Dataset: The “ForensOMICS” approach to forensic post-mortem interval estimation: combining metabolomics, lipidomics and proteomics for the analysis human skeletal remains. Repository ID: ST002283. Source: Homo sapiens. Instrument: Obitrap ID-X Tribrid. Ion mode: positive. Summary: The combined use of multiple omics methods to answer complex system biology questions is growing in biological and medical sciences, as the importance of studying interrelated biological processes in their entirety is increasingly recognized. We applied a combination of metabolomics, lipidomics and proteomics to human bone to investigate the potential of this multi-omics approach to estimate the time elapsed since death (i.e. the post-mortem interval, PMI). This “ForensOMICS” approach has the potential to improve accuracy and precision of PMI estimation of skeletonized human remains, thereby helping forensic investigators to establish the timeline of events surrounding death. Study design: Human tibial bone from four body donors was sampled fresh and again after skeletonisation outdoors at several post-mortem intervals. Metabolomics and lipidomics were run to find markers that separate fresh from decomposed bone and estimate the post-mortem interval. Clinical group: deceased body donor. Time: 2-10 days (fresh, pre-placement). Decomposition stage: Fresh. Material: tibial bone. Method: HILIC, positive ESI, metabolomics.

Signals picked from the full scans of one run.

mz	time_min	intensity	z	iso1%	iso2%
173.4591	7.74	1.3e5	-	-	-
297.1911	7.75	1.4e5	1	14	-
328.1606	7.76	9.7e4	-	-	-
540.2762	7.76	8.1e4	-	-	-
199.1548	7.80	2.5e5	1	12	-
131.1175	7.80	1.2e5	-	-	-
430.2649	7.83	7.3e4	1	24	-
126.0545	7.84	2.2e5	-	-	-
288.1910	7.84	1.1e5	-	-	-
220.1285	7.84	1.1e5	-	-	-
143.1174	7.85	8.2e4	-	-	-
611.3131	7.85	7.6e4	-	-	-
383.1923	7.86	1.2e5	-	-	-
230.1604	7.86	1.1e5	-	-	-
258.1804	7.86	1.1e5	-	-	-
428.2496	7.86	6.7e4	-	-	-
240.1334	7.87	1.4e5	-	-	-
296.1231	7.87	6.5e4	-	-	-
313.1496	7.88	2.7e5	-	-	-
230.1855	7.88	9.3e4	-	-	-
200.1387	7.89	6.3e4	-	-	-
147.0759	7.91	9.1e4	-	-	-
873.0717	7.93	1.1e5	-	-	-
444.0557	7.94	2.1e5	-	-	-
342.0435	7.94	1.9e5	-	-	-
554.0555	7.94	1.7e5	1	49	33
553.0568	7.94	1.4e5	-	-	-
551.0598	7.94	1.2e5	-	-	-
497.0586	7.94	1.1e5	-	-	-
389.0559	7.94	8.1e4	-	-	-
605.0613	7.94	7.3e4	1	33	91
707.0737	7.94	6.6e4	-	-	-
287.0431	7.95	3.1e5	-	-	-
283.0490	7.95	3.0e5	-	-	-
336.0521	7.95	3.0e5	-	-	-
717.0585	7.95	2.8e5	1	7	48
709.0705	7.95	2.6e5	1	13	-
446.0527	7.95	2.5e5	1	9	65
391.0530	7.95	1.9e5	-	-	-
552.0584	7.95	1.9e5	-	-	-
393.0500	7.95	1.9e5	-	-	-
177.0429	7.95	1.7e5	-	-	-
499.0557	7.95	1.7e5	-	-	-
179.0399	7.95	1.6e5	-	-	-
501.0527	7.95	1.3e5	-	-	-
874.0699	7.95	1.1e5	1	67	85
395.0467	7.95	1.1e5	-	-	-
550.0611	7.95	8.8e4	-	-	-
872.0729	7.95	7.9e4	-	-	-
442.0586	7.95	7.9e4	-	-	-
289.0401	7.96	1.0e5	-	-	-
450.0469	7.96	6.9e4	-	-	-
142.0970	7.96	6.9e4	-	-	-
503.0498	7.96	6.2e4	-	-	-
157.1079	7.98	2.7e5	-	-	-
689.9916	8.01	8.9e4	-	-	-
652.4097	8.01	6.7e4	-	-	-
399.1981	8.01	6.3e4	-	-	-
118.0858	8.02	2.7e5	-	-	-
770.0465	8.02	1.3e5	1	22	-
711.5031	8.02	1.0e5	-	-	-
645.9658	8.02	9.7e4	-	-	-
791.5577	8.02	9.6e4	-	-	-
687.4305	8.02	7.2e4	-	-	-
229.1540	8.02	6.6e4	-	-	-
140.0813	8.04	3.9e5	-	-	-
123.0548	8.04	3.5e5	1	6	-
129.1018	8.05	1.1e5	-	-	-
196.1187	8.05	1.0e5	-	-	-
126.0545	8.06	2.2e5	-	-	-
297.1314	8.06	1.9e5	-	-	-
696.3656	8.06	6.3e4	-	-	-
269.1712	8.06	6.2e4	-	-	-
112.8952	8.07	1.9e5	-	-	-
264.8437	8.07	9.7e4	-	-	-
114.8924	8.07	7.7e4	-	-	-
280.8175	8.08	1.2e5	-	-	-
226.0233	8.08	6.6e4	-	-	-
309.1313	8.09	8.3e4	-	-	-
282.8151	8.09	8.1e4	-	-	-
330.2126	8.09	7.6e4	-	-	-
526.7558	8.10	2.1e5	-	-	-
534.6986	8.10	1.3e5	-	-	-
442.7950	8.10	1.3e5	-	-	-
532.7010	8.10	1.2e5	-	-	-
694.6779	8.10	1.1e5	-	-	-
610.7168	8.10	1.1e5	-	-	-
448.1581	8.10	9.6e4	-	-	-
528.7542	8.10	9.4e4	-	-	-
331.1155	8.10	8.5e4	-	-	-
358.8338	8.10	8.5e4	-	-	-
862.5993	8.10	7.4e4	-	-	-
448.7402	8.10	7.0e4	-	-	-
724.4346	8.10	7.0e4	2	74	-
274.8724	8.11	2.2e5	-	-	-
796.6110	8.11	1.4e5	-	-	-
962.5338	8.11	9.2e4	-	-	-
384.1873	8.11	8.9e4	-	-	-
577.8413	8.11	7.8e4	-	-	-
409.9199	8.12	2.6e5	-	-	-
208.8833	8.12	2.4e5	-	-	-
453.2087	8.12	2.0e5	-	-	-
710.6516	8.12	2.0e5	-	-	-
208.0130	8.12	1.9e5	-	-	-
409.1829	8.12	1.8e5	1	16	-
626.6906	8.12	1.8e5	-	-	-
794.6124	8.12	1.7e5	-	-	-
497.2348	8.12	1.5e5	-	-	-
422.1428	8.12	1.4e5	-	-	-
541.2606	8.12	1.4e5	1	26	-
365.1569	8.12	1.4e5	-	-	-
585.2867	8.12	1.3e5	1	31	-
124.9222	8.12	1.3e5	-	-	-
661.8027	8.12	1.3e5	-	-	-
146.1049	8.12	1.2e5	-	-	-
880.5715	8.12	1.1e5	-	-	-
321.1301	8.12	1.1e5	-	-	-
680.4084	8.12	1.1e5	2	72	-
702.4213	8.12	1.0e5	2	51	-
669.9442	8.12	1.0e5	2	42	-
233.0778	8.12	9.9e4	-	-	-
636.3827	8.12	9.6e4	2	46	-
277.1039	8.12	9.6e4	-	-	-
691.9569	8.12	9.5e4	2	59	-
746.4479	8.12	9.3e4	2	88	-
964.5327	8.12	8.9e4	-	-	-
411.9181	8.12	8.3e4	-	-	-
629.3127	8.12	8.2e4	-	-	-
768.4602	8.12	7.9e4	2	63	-
625.9182	8.12	7.9e4	1	34	-
647.9309	8.12	7.6e4	2	75	-
673.3384	8.12	7.5e4	-	-	-
600.3538	8.12	7.0e4	-	-	-
262.1865	8.12	7.0e4	-	-	-
658.3959	8.12	6.9e4	2	119	-
592.3563	8.12	6.8e4	-	-	-
581.8919	8.12	6.6e4	2	49	-
103.0538	8.12	6.5e4	-	-	-
878.5733	8.13	1.5e5	-	-	-
712.6502	8.13	1.2e5	-	-	-
628.6889	8.13	1.2e5	-	-	-
546.7263	8.13	7.7e4	-	-	-
212.0789	8.13	7.0e4	-	-	-
374.8082	8.13	7.0e4	-	-	-
778.6387	8.14	1.0e5	-	-	-
780.6369	8.14	6.9e4	-	-	-
126.0657	8.14	6.5e4	-	-	-
946.5610	8.14	6.3e4	-	-	-
268.1049	8.16	9.6e4	-	-	-
735.9833	8.16	6.8e4	-	-	-
313.8514	8.17	1.3e5	-	-	-
281.0080	8.18	8.3e4	-	-	-
190.9113	8.18	7.9e4	-	-	-
519.1950	8.18	7.4e4	-	-	-
394.1844	8.18	7.1e4	-	-	-
188.0700	8.19	2.7e5	1	15	-
205.0965	8.19	1.6e5	-	-	-
297.1314	8.20	1.4e5	-	-	-
368.1691	8.20	1.1e5	1	23	-
410.2029	8.23	2.6e5	1	24	-
155.1174	8.23	1.7e5	-	-	-
414.1978	8.23	1.1e5	-	-	-
186.1119	8.23	1.1e5	-	-	-
601.9397	8.23	1.0e5	-	-	-
448.1585	8.23	9.6e4	-	-	-
364.1972	8.23	9.4e4	-	-	-
508.3242	8.23	7.5e4	-	-	-
653.3249	8.23	6.4e4	-	-	-
230.1604	8.24	2.2e5	1	12	-
139.9874	8.24	9.2e4	-	-	-
143.9585	8.24	6.3e4	-	-	-
118.0858	8.26	4.0e5	-	-	-
481.2397	8.26	2.5e5	1	32	-
645.4641	8.26	1.8e5	-	-	-
212.1387	8.26	1.5e5	-	-	-
505.3888	8.26	1.4e5	-	-	-
184.9849	8.26	1.0e5	-	-	-
203.1384	8.26	1.0e5	-	-	-
552.3504	8.26	9.0e4	-	-	-
777.5422	8.26	8.9e4	2	84	-
305.0905	8.26	7.5e4	-	-	-
410.2505	8.26	7.3e4	-	-	-
330.2127	8.26	7.0e4	-	-	-
526.2975	8.26	6.5e4	-	-	-
352.1970	8.28	6.8e4	-	-	-
637.4667	8.29	3.8e5	2	61	-
313.1975	8.29	3.1e5	1	16	-
725.5191	8.29	2.8e5	-	-	-
703.5059	8.29	2.7e5	-	-	-
681.9944	8.29	2.5e5	-	-	-
769.5449	8.29	2.2e5	-	-	-
527.4015	8.29	2.2e5	1	21	-
144.9817	8.29	1.9e5	-	-	-
601.4380	8.29	1.9e5	-	-	-
667.4773	8.29	1.9e5	1	34	-
593.9423	8.29	1.9e5	-	-	-
791.5580	8.29	1.5e5	-	-	-
645.9659	8.29	1.4e5	-	-	-
579.9265	8.29	1.3e5	-	-	-
689.9919	8.29	1.2e5	-	-	-
